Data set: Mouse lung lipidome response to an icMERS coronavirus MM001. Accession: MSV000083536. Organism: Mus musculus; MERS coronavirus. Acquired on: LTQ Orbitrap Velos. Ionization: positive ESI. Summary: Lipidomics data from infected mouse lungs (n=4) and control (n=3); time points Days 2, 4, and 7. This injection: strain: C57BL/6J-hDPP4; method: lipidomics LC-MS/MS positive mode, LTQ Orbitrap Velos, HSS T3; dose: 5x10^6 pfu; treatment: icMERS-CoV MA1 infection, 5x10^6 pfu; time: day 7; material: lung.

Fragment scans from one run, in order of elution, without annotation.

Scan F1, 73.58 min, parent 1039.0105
# m/z|Relative
315.251|40
627.642|46
653.749|45
655.694|197
689.766|309
737.771|237
739.821|63
765.884|52
1004.011|41
1022.020|999

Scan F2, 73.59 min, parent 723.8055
# m/z|Relative
106.932|649
109.101|659
149.133|670
218.951|524
247.169|999
355.261|549
434.079|570
594.687|594
606.660|942
705.745|723

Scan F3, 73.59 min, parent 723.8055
# m/z|Relative
355.376|86
361.347|201
364.321|685
606.856|212
625.685|113
663.646|88
665.657|106
705.755|447
706.688|999
707.576|155

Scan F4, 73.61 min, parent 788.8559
# m/z|Relative
125.000|24
167.994|22
184.073|999
185.077|51
788.860|561

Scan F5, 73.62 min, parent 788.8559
# m/z|Relative
184.079|596
185.089|42
647.809|48
691.007|114
728.876|37
730.794|54
753.049|61
753.978|147
770.929|542
771.950|999

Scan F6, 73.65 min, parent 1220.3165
# m/z|Relative
592.812|999
593.722|20
1202.430|101

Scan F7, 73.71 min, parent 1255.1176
# m/z|Relative
694.743|72
971.397|83
985.017|80
995.350|75
1120.270|83
1194.942|115
1195.621|286
1219.240|196
1237.319|999
1238.210|116

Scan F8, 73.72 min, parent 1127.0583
# m/z|Relative
545.667|57
559.660|45
885.632|50
900.174|73
1013.636|141
1014.372|365
1029.156|63
1067.251|141
1109.311|999
1110.280|927

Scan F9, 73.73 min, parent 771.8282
# m/z|Relative
435.469|78
519.686|73
630.740|90
640.861|86
687.876|88
713.901|71
715.930|89
736.004|68
753.877|999
754.721|145

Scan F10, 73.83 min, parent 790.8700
# m/z|Relative
184.073|249
185.077|29
300.327|21
356.386|9
534.596|36
592.677|13
772.863|20
789.295|13
790.873|999

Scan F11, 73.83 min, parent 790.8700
# m/z|Relative
184.069|132
592.809|630
605.746|105
649.720|177
756.099|60
772.936|443
773.924|999

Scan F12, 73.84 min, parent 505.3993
# m/z|Relative
95.086|915
109.102|999
245.014|566
419.248|609
426.696|712
453.345|591
